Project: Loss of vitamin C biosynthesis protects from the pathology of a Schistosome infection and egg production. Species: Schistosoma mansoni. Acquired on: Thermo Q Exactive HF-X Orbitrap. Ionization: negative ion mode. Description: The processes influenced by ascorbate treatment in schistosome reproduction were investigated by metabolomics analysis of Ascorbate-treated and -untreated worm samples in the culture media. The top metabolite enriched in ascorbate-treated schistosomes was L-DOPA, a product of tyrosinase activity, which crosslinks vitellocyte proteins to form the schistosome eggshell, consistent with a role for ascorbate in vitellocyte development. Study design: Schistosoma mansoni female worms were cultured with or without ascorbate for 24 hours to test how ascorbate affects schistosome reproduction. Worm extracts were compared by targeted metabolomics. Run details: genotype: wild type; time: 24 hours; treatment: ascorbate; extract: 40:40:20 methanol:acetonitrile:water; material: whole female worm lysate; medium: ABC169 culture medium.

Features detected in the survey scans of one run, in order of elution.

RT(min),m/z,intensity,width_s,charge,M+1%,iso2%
6.05,88.004,5.1e5,11,-,-,-
6.05,112.999,4.8e5,41,-,-,-
6.05,134.866,4.2e5,9,-,-,-
6.05,112.986,3.9e5,47,-,-,-
6.05,210.932,3.0e5,15,-,-,-
6.05,212.075,1.9e5,35,-,-,-
6.05,209.934,1.4e5,6,-,-,-
6.05,417.180,1.4e5,10,-,-,-
6.05,116.069,1.4e5,19,-,-,-
6.05,181.054,1.1e5,15,-,-,-
6.05,189.004,1.1e5,7,-,-,-
6.05,227.093,1.1e5,15,-,-,-
6.05,284.775,1.0e5,12,-,-,-
6.07,404.114,5.2e5,24,-,-,-
6.07,159.066,2.1e5,15,-,-,-
6.07,115.004,1.6e5,9,-,-,-
6.07,207.051,1.4e5,12,-,-,-
6.07,95.025,1.3e5,29,-,-,-
6.07,136.991,8.6e4,10,-,-,-
6.08,150.031,5.3e5,20,-,-,-
6.08,148.018,2.6e5,11,-,-,-
6.08,197.808,2.0e5,7,-,-,-
6.08,79.957,1.9e5,8,-,-,-
6.08,150.887,1.2e5,14,-,-,-
6.10,89.026,7.4e5,6,-,-,-
6.10,326.111,2.0e5,15,-,-,-
6.10,415.184,2.0e5,15,-,-,-
6.10,109.041,1.6e5,9,-,-,-
6.10,280.083,1.1e5,12,-,-,-
6.10,157.062,9.2e4,12,-,-,-
6.12,166.054,1.0e6,40,-,-,-
6.12,281.249,2.8e5,29,-,-,-
6.12,74.025,2.3e5,33,-,-,-
6.12,185.082,1.5e5,26,-,-,-
6.14,85.004,3.7e5,9,-,-,-
6.14,116.048,3.7e5,15,-,-,-
6.14,403.121,2.7e5,20,-,-,-
6.14,406.091,2.2e5,22,-,-,-
6.14,179.014,2.0e5,23,-,-,-
6.14,128.072,1.9e5,9,-,-,-
